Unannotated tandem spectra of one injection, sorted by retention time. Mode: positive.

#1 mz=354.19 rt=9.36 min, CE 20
mz: 85.03 86.10 97.03 103.05 130.09 132.11 144.07 162.08 223.10 225.10
intensity: 0.211 0.242 0.133 0.248 0.158 0.535 0.385 0.142 1.000 0.186

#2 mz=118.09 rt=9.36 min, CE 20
mz: 70.07 71.07 72.08 91.06 103.06 116.07 118.09
intensity: 1.000 0.156 0.566 0.093 0.129 0.156 0.456

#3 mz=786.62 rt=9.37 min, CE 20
mz: 184.08 185.08 783.59 784.59 786.61
intensity: 1.000 0.075 0.049 0.435 0.699

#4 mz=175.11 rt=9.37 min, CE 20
mz: 70.07 86.10 112.08 116.08 118.09 132.11
intensity: 1.000 0.705 0.363 0.084 0.117 0.259

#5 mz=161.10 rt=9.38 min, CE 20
mz: 84.05
intensity: 1.000

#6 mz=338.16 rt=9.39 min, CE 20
mz: 86.10 116.07 132.11 192.07 209.10
intensity: 0.506 0.582 1.000 0.179 0.247

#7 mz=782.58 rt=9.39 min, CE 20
mz: 184.08 782.58
intensity: 1.000 0.456

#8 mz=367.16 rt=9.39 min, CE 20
mz: 85.03 188.08 367.16
intensity: 1.000 0.947 0.678

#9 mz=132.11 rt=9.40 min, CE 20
mz: 69.07 86.10 87.10
intensity: 0.144 1.000 0.079

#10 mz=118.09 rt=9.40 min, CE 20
mz: 70.07 72.08 73.09 118.09
intensity: 0.082 1.000 0.053 0.030

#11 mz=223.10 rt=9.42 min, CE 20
mz: 85.03 97.03 144.07
intensity: 0.813 1.000 0.735

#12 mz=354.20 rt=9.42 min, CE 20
mz: 85.03 86.10 97.03 103.05 132.11 144.07 162.08 223.10 224.10 225.10
intensity: 0.139 0.385 0.085 0.176 0.599 0.373 0.104 1.000 0.093 0.139

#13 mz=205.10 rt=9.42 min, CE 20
mz: 115.06 118.07 132.09 142.07 143.08 144.09 146.07 159.10 188.08 189.08
intensity: 0.089 0.718 0.258 0.120 0.179 0.344 1.000 0.180 0.942 0.113

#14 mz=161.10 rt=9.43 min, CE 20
mz: 72.08 84.05 118.09
intensity: 1.000 0.294 0.264

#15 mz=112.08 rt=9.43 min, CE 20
mz: 70.07
intensity: 1.000

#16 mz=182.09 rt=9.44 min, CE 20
mz: 91.06 92.06 95.05 107.05 119.05 123.05 136.08 137.08 147.05 165.06
intensity: 0.731 0.063 0.341 0.056 0.479 0.514 1.000 0.121 0.098 0.277

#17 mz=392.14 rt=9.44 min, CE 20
mz: 73.03 85.03 113.03 172.08 209.10 212.10 216.11 217.11 218.11 392.14
intensity: 0.015 0.035 0.033 0.026 0.017 0.082 0.454 0.059 0.018 1.000

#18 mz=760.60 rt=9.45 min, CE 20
mz: 184.08 185.08 205.10 391.11 758.58 760.59
intensity: 1.000 0.057 0.069 0.040 0.774 0.515

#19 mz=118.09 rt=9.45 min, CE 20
mz: 72.08 73.09
intensity: 1.000 0.041

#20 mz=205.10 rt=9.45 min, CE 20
mz: 118.07 132.09 142.07 143.08 144.09 146.07 147.07 159.10 188.08 189.08
intensity: 0.753 0.238 0.119 0.194 0.311 1.000 0.130 0.174 0.964 0.137

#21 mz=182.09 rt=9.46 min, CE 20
mz: 91.06 92.06 95.05 107.05 119.05 123.05 136.08 137.08 147.05 165.06
intensity: 0.698 0.056 0.303 0.056 0.423 0.502 1.000 0.104 0.113 0.252

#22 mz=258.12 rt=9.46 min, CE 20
mz: 86.10 98.99 104.11 105.11 125.00 184.08 258.12
intensity: 0.185 0.030 1.000 0.055 0.278 0.127 0.267

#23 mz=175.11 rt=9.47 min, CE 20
mz: 70.07 71.07 72.08 84.08 86.10 112.08 113.08 116.07 118.09 175.11
intensity: 1.000 0.041 0.249 0.079 0.049 0.592 0.049 0.127 0.112 0.034

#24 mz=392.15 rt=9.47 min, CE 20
mz: 85.03 113.03 118.09 172.09 186.12 212.10 216.11 217.11 218.11 392.14
intensity: 0.036 0.023 0.019 0.031 0.041 0.130 0.451 0.048 0.019 1.000

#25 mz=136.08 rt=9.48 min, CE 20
mz: 65.04 91.06 92.06 107.05 118.07 119.05 136.08
intensity: 0.101 1.000 0.079 0.198 0.049 0.227 0.233

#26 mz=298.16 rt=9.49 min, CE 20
mz: 72.08 118.09 119.09 136.08 165.06 182.09
intensity: 0.496 1.000 0.051 0.040 0.031 0.070

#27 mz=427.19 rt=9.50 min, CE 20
mz: 85.03 118.09 188.08 205.10 225.10 425.35 427.37
intensity: 1.000 0.203 0.805 0.776 0.242 0.304 0.477

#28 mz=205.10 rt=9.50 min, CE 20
mz: 85.03 118.07 132.09 143.08 144.09 145.05 146.07 159.10 188.08 189.08
intensity: 0.691 0.362 0.142 0.090 0.225 0.097 0.824 0.149 1.000 0.123

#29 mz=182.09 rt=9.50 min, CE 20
mz: 91.06 92.06 95.05 107.05 119.05 123.05 136.08 137.08 147.05 165.06
intensity: 0.652 0.052 0.254 0.053 0.412 0.490 1.000 0.084 0.129 0.225

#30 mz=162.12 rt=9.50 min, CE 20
mz: 85.03 91.06 95.05 102.10 103.04 104.05 119.05 123.05 162.12
intensity: 0.212 0.021 0.059 0.228 0.467 0.021 0.029 0.069 1.000

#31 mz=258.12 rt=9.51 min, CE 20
mz: 86.10 104.11 105.11 125.00 184.08 258.12
intensity: 0.180 1.000 0.045 0.274 0.102 0.290

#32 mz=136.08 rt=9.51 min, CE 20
mz: 65.04 91.06 92.06 107.05 119.05 136.08
intensity: 0.089 1.000 0.094 0.171 0.189 0.212

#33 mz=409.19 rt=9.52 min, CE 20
mz: 146.07 159.10 188.08 189.08 205.10 206.11
intensity: 0.059 0.036 1.000 0.115 0.867 0.096

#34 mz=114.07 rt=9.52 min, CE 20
mz: 70.07 72.05 72.08 86.08 114.07
intensity: 0.022 0.029 0.096 0.133 1.000

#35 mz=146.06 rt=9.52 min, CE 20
mz: 64.93 87.05 91.06 117.06 118.07 119.05 121.97 123.97 144.09 146.12
intensity: 0.215 0.556 0.796 0.231 1.000 0.296 0.480 0.231 0.446 0.531

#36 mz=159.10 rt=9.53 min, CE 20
mz: 85.03 101.06 102.10 103.04
intensity: 0.546 0.045 0.542 1.000

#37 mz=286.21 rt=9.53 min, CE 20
mz: 85.03 87.05 88.08 104.07 194.00 204.00 270.25 284.34 286.21 286.24
intensity: 1.000 0.069 0.100 0.139 0.169 0.089 0.089 0.077 0.293 0.081

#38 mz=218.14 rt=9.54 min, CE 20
mz: 72.08 84.08 85.03 86.10 114.07 159.07 194.00 196.00 216.11 218.14
intensity: 0.044 0.046 1.000 0.040 0.048 0.088 0.065 0.043 0.068 0.172

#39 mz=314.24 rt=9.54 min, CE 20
mz: 85.03 86.10 114.07 120.09 132.11 202.19 312.33 312.37 314.24 314.35
intensity: 1.000 0.192 0.343 0.181 0.391 0.093 0.077 0.070 0.357 0.642

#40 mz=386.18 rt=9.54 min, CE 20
mz: 146.07 182.09 188.08 189.08 205.10 206.11 314.35
intensity: 0.077 0.036 1.000 0.124 0.799 0.095 0.239

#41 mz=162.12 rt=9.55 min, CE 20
mz: 85.03 101.06 102.10 103.04 104.05 160.14 162.12
intensity: 0.195 0.030 0.197 0.460 0.024 0.045 1.000

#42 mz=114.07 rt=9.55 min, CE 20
mz: 70.07 72.05 72.08 74.10 86.08 114.07
intensity: 0.010 0.033 0.008 0.011 0.161 1.000

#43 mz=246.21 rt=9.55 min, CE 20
mz: 67.06 70.07 81.07 85.03 88.08 102.10 106.09 124.09 228.20 246.21
intensity: 0.054 0.102 0.104 0.022 0.240 0.055 0.109 0.053 0.173 1.000

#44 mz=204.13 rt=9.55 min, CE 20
mz: 85.03 118.07 132.09 143.08 144.09 145.06 146.07 159.10 188.08 204.13
intensity: 1.000 0.212 0.074 0.054 0.105 0.082 0.305 0.053 0.281 0.185

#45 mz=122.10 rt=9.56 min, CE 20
mz: 65.04 66.05 77.04 79.06 81.07 95.05 105.05 106.07 107.08 122.10
intensity: 0.013 0.012 0.013 0.088 0.044 0.031 0.030 0.060 0.069 1.000

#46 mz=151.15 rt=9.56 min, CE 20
mz: 76.08 77.08
intensity: 1.000 0.034

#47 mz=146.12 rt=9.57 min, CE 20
mz: 69.04 85.03 87.05 88.05 91.06 97.03 118.07 144.09 144.18 146.12
intensity: 0.062 0.128 1.000 0.040 0.104 0.055 0.084 0.057 0.058 0.631

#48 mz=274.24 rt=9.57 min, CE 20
mz: 70.07 88.08 95.09 102.10 106.09 162.12 163.12 256.23 274.24 274.28
intensity: 0.099 0.242 0.065 0.093 0.161 0.792 0.063 0.140 1.000 0.153

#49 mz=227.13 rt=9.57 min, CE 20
mz: 114.07 115.07
intensity: 1.000 0.045

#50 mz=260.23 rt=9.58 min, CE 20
mz: 86.10 88.08 104.11 105.11 106.09 125.00 184.08 242.22 258.12 260.23
intensity: 0.205 0.080 1.000 0.075 0.038 0.315 0.130 0.039 0.252 0.250

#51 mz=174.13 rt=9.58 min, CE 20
mz: 71.06 72.08 76.08 87.05 102.13 174.13
intensity: 0.590 0.626 1.000 0.378 0.429 0.980

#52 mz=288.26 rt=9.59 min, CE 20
mz: 85.03 87.05 88.08 106.09 194.00 270.25 286.21 286.24 288.22 288.26
intensity: 0.391 0.102 0.202 0.162 0.166 0.209 0.146 0.121 0.150 1.000

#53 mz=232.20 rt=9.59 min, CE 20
mz: 67.06 70.07 85.03 88.08 106.09 110.08 118.09 214.19 230.25 232.20
intensity: 0.234 0.255 0.098 0.293 0.107 0.088 0.101 0.157 0.087 1.000

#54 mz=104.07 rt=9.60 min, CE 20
mz: 102.13 104.11
intensity: 0.256 1.000

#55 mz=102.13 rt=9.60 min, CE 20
mz: 74.10 102.13
intensity: 0.094 1.000

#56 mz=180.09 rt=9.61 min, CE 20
mz: 69.04 85.03 91.06 95.05 104.11 119.05 123.05 136.08 165.06 178.13
intensity: 0.133 0.500 1.000 0.233 0.176 0.612 0.408 0.839 0.213 0.211

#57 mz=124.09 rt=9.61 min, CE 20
mz: 79.06 83.06 121.09 122.10 124.09
intensity: 0.079 0.216 0.078 0.718 1.000

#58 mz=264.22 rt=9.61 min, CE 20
mz: 81.07 88.08 90.06 104.11 132.08 133.08 228.20 246.21 247.22 264.22
intensity: 0.046 0.114 0.191 0.073 1.000 0.079 0.118 0.340 0.050 0.239

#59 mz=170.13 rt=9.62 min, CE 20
mz: 68.05 70.07 111.10
intensity: 0.297 0.403 1.000

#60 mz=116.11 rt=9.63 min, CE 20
mz: 72.08 116.11
intensity: 1.000 0.087

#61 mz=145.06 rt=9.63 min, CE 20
mz: 85.03
intensity: 1.000

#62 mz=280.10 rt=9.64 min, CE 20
mz: 104.11
intensity: 1.000

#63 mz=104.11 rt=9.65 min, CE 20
mz: 104.11
intensity: 1.000

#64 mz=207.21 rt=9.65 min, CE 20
mz: 104.11 105.11
intensity: 1.000 0.045

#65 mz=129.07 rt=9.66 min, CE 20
mz: 68.05 83.06 86.06 86.10 87.06 90.06 129.07
intensity: 0.212 1.000 0.332 0.145 0.082 0.772 0.137

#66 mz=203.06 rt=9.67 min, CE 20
mz: 79.06 85.03 95.09 104.11 118.07 123.09 146.06 188.08
intensity: 0.072 0.203 0.184 1.000 0.260 0.260 0.220 0.208

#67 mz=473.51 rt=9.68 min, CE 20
mz: 104.11
intensity: 1.000

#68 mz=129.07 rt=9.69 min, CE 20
mz: 66.04 68.05 83.06 84.07 86.06 86.10 90.06 129.07
intensity: 0.040 0.116 1.000 0.053 0.159 0.060 0.423 0.174

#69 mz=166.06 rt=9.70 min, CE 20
mz: 74.03 102.06 120.09
intensity: 1.000 0.254 0.609

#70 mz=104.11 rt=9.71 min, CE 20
mz: 104.11
intensity: 1.000

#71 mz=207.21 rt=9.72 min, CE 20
mz: 104.11 105.12 123.08
intensity: 1.000 0.055 0.039

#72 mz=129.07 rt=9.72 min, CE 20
mz: 68.05 83.06 84.07 86.06 86.10 90.06 129.07
intensity: 0.040 1.000 0.038 0.060 0.031 0.279 0.151

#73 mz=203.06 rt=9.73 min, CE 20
mz: 81.07 85.03 95.09 101.01 119.02 123.08 141.10 151.08 169.09 188.08
intensity: 0.307 0.733 0.689 0.184 0.225 1.000 0.178 0.304 0.213 0.245

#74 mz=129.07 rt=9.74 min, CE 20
mz: 66.04 83.06 84.07 86.06 90.06 129.07
intensity: 0.031 1.000 0.051 0.039 0.216 0.182

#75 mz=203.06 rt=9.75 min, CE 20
mz: 79.06 81.07 85.03 95.09 118.07 123.09 141.10 146.06 151.08 188.07
intensity: 0.130 0.336 0.543 0.434 0.121 1.000 0.130 0.135 0.242 0.178

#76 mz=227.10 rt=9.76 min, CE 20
mz: 114.07 127.04 227.10
intensity: 0.594 0.353 1.000

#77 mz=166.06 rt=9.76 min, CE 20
mz: 74.03 75.03 95.06 95.09 97.08 102.06 120.09 149.03
intensity: 1.000 0.110 0.110 0.073 0.077 0.305 0.108 0.081

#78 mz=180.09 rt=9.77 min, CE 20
mz: 69.04 85.03 90.06 91.06 136.08
intensity: 0.671 0.864 0.919 0.621 1.000

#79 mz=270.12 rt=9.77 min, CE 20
mz: 90.06
intensity: 1.000

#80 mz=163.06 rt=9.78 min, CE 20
mz: 74.03 75.03 85.03 102.06 102.10 103.04 149.03 163.12
intensity: 1.000 0.190 0.292 0.335 0.241 0.542 0.092 0.098

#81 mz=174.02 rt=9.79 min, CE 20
mz: 70.07 118.09
intensity: 1.000 0.898

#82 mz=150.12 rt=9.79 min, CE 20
mz: 88.04
intensity: 1.000

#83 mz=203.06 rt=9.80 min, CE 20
mz: 79.06 81.07 85.03 95.09 105.07 123.09 146.06 151.08 169.09 203.06
intensity: 0.166 0.162 0.545 0.679 0.145 1.000 0.137 0.318 0.161 0.147

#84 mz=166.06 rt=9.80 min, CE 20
mz: 74.03 74.06 75.03 102.06 149.03 166.06
intensity: 1.000 0.061 0.126 0.271 0.117 0.062

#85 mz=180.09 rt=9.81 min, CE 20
mz: 85.03 90.06 91.06 136.08
intensity: 0.200 1.000 0.115 0.126

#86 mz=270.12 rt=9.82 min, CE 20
mz: 90.06 91.06
intensity: 1.000 0.032

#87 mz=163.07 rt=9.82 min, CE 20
mz: 74.03 75.03 85.03 102.06 102.10 103.04 120.09 149.03
intensity: 1.000 0.131 0.242 0.274 0.150 0.305 0.077 0.092

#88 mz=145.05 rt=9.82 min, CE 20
mz: 85.03 97.03
intensity: 1.000 0.502

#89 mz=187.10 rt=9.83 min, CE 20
mz: 84.09 95.09 123.09
intensity: 0.750 0.901 1.000

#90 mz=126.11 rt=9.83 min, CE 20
mz: 69.04 83.06 126.11
intensity: 0.041 1.000 0.148

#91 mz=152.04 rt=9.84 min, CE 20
mz: 88.04 123.09
intensity: 1.000 0.760

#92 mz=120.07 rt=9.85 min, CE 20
mz: 118.09
intensity: 1.000

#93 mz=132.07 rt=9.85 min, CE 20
mz: 68.05 70.07 71.05 86.06 86.10 88.08 90.06 132.07 132.08
intensity: 0.573 0.207 0.222 1.000 0.258 0.162 0.880 0.274 0.422

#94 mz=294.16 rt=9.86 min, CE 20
mz: 90.06 116.08 123.09 141.10 151.08 169.09 187.10 203.06 205.11 276.15
intensity: 1.000 0.092 0.382 0.064 0.236 0.416 0.431 0.054 0.083 0.128

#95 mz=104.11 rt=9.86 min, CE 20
mz: 104.11
intensity: 1.000

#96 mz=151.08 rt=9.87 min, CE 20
mz: 88.04 123.08
intensity: 1.000 0.738

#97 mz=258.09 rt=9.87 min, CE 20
mz: 86.10 90.06 104.11 125.00 258.12
intensity: 0.665 1.000 0.940 0.290 0.425

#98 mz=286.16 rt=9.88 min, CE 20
mz: 286.16
intensity: 1.000

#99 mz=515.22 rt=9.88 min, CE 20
mz: 515.22
intensity: 1.000

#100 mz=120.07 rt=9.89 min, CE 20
mz: 72.08 74.06 75.07 84.05 102.06 118.09
intensity: 0.084 1.000 0.101 0.141 0.147 0.129

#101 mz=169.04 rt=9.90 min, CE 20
mz: 70.04 95.06 96.02 98.04 124.02 124.09 126.04 141.05 152.01 169.04
intensity: 0.185 0.451 0.279 0.114 0.072 0.087 0.168 0.311 0.193 1.000

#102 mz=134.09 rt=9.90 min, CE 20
mz: 70.07 71.05 86.06 86.10 88.08 90.06 132.08
intensity: 1.000 0.737 0.226 0.157 0.647 0.174 0.170

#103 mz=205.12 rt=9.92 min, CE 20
mz: 79.06 81.07 85.03 95.09 123.09 151.08
intensity: 0.262 0.300 0.935 0.603 1.000 0.456

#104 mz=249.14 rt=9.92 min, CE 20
mz: 177.10 195.11 213.12
intensity: 1.000 0.457 0.367

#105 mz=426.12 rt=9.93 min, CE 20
mz: 90.06 313.28 393.25
intensity: 1.000 0.059 0.056

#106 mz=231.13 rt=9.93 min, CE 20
mz: 169.04
intensity: 1.000

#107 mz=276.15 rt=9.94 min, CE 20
mz: 274.24
intensity: 1.000

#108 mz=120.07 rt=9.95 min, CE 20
mz: 74.06 75.07 84.05 102.06
intensity: 1.000 0.045 0.104 0.176

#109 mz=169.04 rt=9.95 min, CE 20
mz: 69.01 70.04 95.06 96.02 98.04 124.09 126.03 141.05 152.01 169.04
intensity: 0.058 0.195 1.000 0.228 0.121 0.147 0.172 0.370 0.262 0.985

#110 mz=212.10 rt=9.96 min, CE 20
mz: 72.08 90.09 123.02 168.07 169.04 212.10
intensity: 0.222 0.224 0.250 0.124 0.120 1.000

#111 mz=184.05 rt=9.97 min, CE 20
mz: 169.04
intensity: 1.000

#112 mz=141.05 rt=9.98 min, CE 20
mz: 119.02
intensity: 1.000

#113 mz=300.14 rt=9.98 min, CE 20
mz: 74.06 102.06 120.07 121.07
intensity: 0.333 0.210 1.000 0.041

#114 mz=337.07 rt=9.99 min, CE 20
mz: 169.04 170.05
intensity: 1.000 0.059

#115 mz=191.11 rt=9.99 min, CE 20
mz: 74.06
intensity: 1.000

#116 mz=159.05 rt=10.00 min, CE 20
mz: 103.04
intensity: 1.000

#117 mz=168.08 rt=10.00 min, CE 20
mz: 68.05 95.06 96.02 96.07 124.09 126.03 141.05 152.01 168.08
intensity: 0.031 1.000 0.063 0.050 0.113 0.034 0.081 0.065 0.192

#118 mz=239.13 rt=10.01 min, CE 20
mz: 74.06 102.06 120.07 121.07
intensity: 0.419 0.239 1.000 0.056

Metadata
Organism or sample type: Homo sapiens
Acquired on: Bruker Impact II QqTOF
Preparation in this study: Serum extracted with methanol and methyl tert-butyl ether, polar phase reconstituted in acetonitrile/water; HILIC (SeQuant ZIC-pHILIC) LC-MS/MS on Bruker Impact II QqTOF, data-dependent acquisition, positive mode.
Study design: Serum metabolomics of adults with NAFLD-related cirrhosis, grouped as compensated or decompensated at baseline. The study asks whether serum metabolic signatures support gut microbial signatures of hepatic decompensation.
Clinical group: compensated NAFLD-related cirrhosis
Method: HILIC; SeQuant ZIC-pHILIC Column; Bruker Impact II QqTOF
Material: serum
Run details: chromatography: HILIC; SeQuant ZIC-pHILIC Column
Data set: Cirrhosis-related metabolomics study
Repository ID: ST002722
